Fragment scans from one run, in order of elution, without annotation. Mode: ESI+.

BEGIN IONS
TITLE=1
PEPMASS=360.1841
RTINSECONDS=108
105.0310 127
137.0619 357
163.0747 999
163.9803 91
164.0778 88
165.0218 36
195.0925 114
227.0781 116
240.9607 127
291.1037 52
301.1371 72
327.1559 132
357.2056 88
END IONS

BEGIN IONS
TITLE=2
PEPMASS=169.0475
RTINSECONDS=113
135.0826 149
141.0539 147
152.0733 69
169.0442 999
END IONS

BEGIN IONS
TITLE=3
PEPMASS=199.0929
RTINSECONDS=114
127.1131 126
139.0553 136
154.0902 52
165.0886 151
181.0931 195
183.0942 183
187.0646 213
199.0928 999
END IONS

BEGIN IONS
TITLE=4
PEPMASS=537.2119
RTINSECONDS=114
223.0992 69
225.1070 71
226.0618 30
336.9909 42
337.0238 47
337.1026 999
338.0696 103
338.1061 193
339.1102 33
359.2083 27
365.1349 40
366.1439 60
535.1554 33
535.1898 44
END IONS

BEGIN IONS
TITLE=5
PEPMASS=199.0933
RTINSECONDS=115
99.0328 114
125.0298 92
166.0578 116
181.0803 279
183.0827 92
183.1011 120
199.0906 999
END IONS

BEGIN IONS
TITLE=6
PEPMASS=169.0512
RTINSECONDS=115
86.9529 240
109.0285 599
110.0321 706
123.0492 999
123.0787 706
END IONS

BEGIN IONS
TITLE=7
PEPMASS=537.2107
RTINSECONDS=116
95.0476 29
209.0837 24
223.0883 63
225.1093 183
265.1348 25
292.0946 34
317.0078 33
318.6640 25
337.0254 135
337.1030 999
337.1734 35
338.1069 351
365.1423 41
371.0479 28
END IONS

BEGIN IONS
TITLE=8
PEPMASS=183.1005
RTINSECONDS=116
88.9343 174
93.0736 183
97.0654 311
109.0683 174
109.1040 298
114.0977 206
123.0453 206
125.0572 311
137.1011 278
147.0754 203
155.0632 216
159.9619 216
165.0909 999
177.9819 220
END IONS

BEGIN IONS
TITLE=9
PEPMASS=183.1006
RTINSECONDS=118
93.0509 81
93.0732 123
97.0695 79
113.9635 65
123.0835 104
124.0830 77
125.0471 108
125.0999 49
156.1110 58
159.9795 57
160.9381 59
165.0927 174
172.9615 62
183.0989 999
END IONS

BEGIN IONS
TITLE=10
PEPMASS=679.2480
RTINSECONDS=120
165.0352 24
257.1043 53
261.1173 29
295.0461 33
337.0510 40
337.1028 480
338.1079 136
339.0903 28
363.1745 35
364.9983 29
365.1381 999
366.1378 283
367.1470 68
385.1514 24
END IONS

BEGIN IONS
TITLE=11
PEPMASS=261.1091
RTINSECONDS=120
111.0773 53
125.1021 79
139.0406 73
154.0948 86
155.0845 80
157.0340 50
160.9924 40
171.0963 48
181.1603 60
205.1137 61
217.0590 80
242.1755 57
261.1115 999
END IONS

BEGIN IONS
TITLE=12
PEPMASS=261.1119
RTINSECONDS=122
95.0485 54
141.0869 58
242.1067 63
243.2240 43
245.1072 62
261.1144 999
END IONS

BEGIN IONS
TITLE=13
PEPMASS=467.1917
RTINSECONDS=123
203.0468 58
225.1202 55
233.0501 83
235.1323 57
257.0316 68
265.1374 58
266.1130 61
291.0883 58
295.1137 57
305.1457 67
323.2117 82
427.0030 56
463.0285 65
467.1904 999
END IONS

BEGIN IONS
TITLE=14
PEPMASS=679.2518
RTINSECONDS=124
337.1044 392
338.1038 127
365.0392 24
365.1351 999
366.1443 199
367.1342 56
428.1472 22
END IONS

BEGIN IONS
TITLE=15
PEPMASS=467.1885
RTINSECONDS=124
167.0309 48
221.0665 48
233.0825 35
245.0652 33
253.1058 38
265.0980 35
267.1465 42
281.0923 33
288.1299 42
305.1355 55
399.2700 40
449.1546 50
464.2212 35
467.1904 999
END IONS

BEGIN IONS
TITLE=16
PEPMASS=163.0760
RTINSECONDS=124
105.0368 999
107.0518 553
END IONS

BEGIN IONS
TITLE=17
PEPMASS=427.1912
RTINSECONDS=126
111.0518 191
133.0413 194
189.1298 181
190.1019 204
217.0912 200
223.0965 171
225.1176 220
232.9100 162
247.1394 197
265.1276 517
265.1490 999
266.1544 249
355.3546 158
409.1221 152
END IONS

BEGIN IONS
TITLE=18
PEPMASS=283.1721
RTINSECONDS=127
83.0722 660
133.0771 779
133.0963 719
151.0322 599
155.0648 679
163.1559 999
167.1424 589
177.1162 569
181.1550 719
232.0836 559
265.2404 839
265.2635 859
266.2428 569
267.1174 599
END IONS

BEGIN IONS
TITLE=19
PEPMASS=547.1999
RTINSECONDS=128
187.0371 65
233.0314 53
233.0738 194
235.1039 64
249.0835 56
319.9047 47
322.1020 51
337.0135 79
337.1026 999
337.1594 47
338.1111 179
338.1489 50
339.0478 89
365.1309 85
END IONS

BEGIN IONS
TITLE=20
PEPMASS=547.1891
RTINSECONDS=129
137.0578 53
163.0666 49
183.0332 31
212.9878 33
233.0795 116
234.0946 38
235.0764 43
337.0214 38
337.1048 999
338.1073 119
339.2277 32
340.0114 37
365.1351 36
463.1108 40
END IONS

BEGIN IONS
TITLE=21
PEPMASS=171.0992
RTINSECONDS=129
153.1051 100
171.0980 999
END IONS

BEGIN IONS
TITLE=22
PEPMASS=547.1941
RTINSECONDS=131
162.0657 60
185.0808 122
195.0522 53
207.0595 52
233.0772 193
234.0251 51
236.9480 62
236.9918 49
291.0834 51
311.1234 53
337.1044 999
338.0984 137
339.0865 50
545.1548 52
END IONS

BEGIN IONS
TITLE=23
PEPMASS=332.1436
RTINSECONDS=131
105.0327 230
115.1118 104
137.0379 146
137.0586 181
141.9698 115
149.0578 999
151.0946 115
152.0475 128
167.0772 166
168.0818 100
265.1441 139
271.0784 115
315.0795 126
315.1080 135
END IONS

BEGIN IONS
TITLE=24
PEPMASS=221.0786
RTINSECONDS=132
136.1126 999
178.0286 178
191.0346 712
203.1740 465
END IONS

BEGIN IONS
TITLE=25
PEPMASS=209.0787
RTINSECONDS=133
136.0523 60
143.9983 128
173.1274 86
178.9182 29
180.0558 70
189.0503 68
194.0565 125
209.0773 999
END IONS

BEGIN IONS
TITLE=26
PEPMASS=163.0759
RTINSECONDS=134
105.0217 428
163.0795 999
END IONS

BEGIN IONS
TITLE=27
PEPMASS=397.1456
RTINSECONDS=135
185.0430 84
206.0572 54
209.0794 191
210.0828 94
225.0767 54
231.1079 52
233.9814 108
234.0803 151
235.0683 65
253.1447 50
314.1138 50
366.1361 50
377.1681 76
397.1448 999
END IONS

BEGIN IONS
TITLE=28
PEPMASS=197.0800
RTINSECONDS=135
99.0484 109
111.0834 93
125.0625 128
128.0180 96
133.0747 81
139.0804 60
151.0452 128
163.1547 63
179.0601 67
179.0778 91
181.0405 123
181.0790 309
182.0445 102
197.0771 999
END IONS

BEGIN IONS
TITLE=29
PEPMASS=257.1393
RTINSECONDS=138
98.0620 222
105.0664 372
117.0759 299
126.9029 279
127.0786 239
133.0664 421
137.0594 999
150.0476 222
165.0896 959
166.0930 352
181.0785 243
183.1020 538
184.0941 230
239.0850 340
END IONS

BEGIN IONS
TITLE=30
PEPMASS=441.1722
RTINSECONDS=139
233.0781 512
234.0794 109
250.0779 137
251.0950 134
261.1182 96
281.1472 92
317.0964 113
351.1474 96
383.0683 103
393.0851 87
397.0836 122
439.1089 87
439.2059 98
441.1664 999
END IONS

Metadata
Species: Homo sapiens
Mass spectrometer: maXis
Extract: 80% methanol
Material: skin swab
Treatment: decomposition of donor body outdoors
Method: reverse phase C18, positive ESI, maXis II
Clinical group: deceased
Title: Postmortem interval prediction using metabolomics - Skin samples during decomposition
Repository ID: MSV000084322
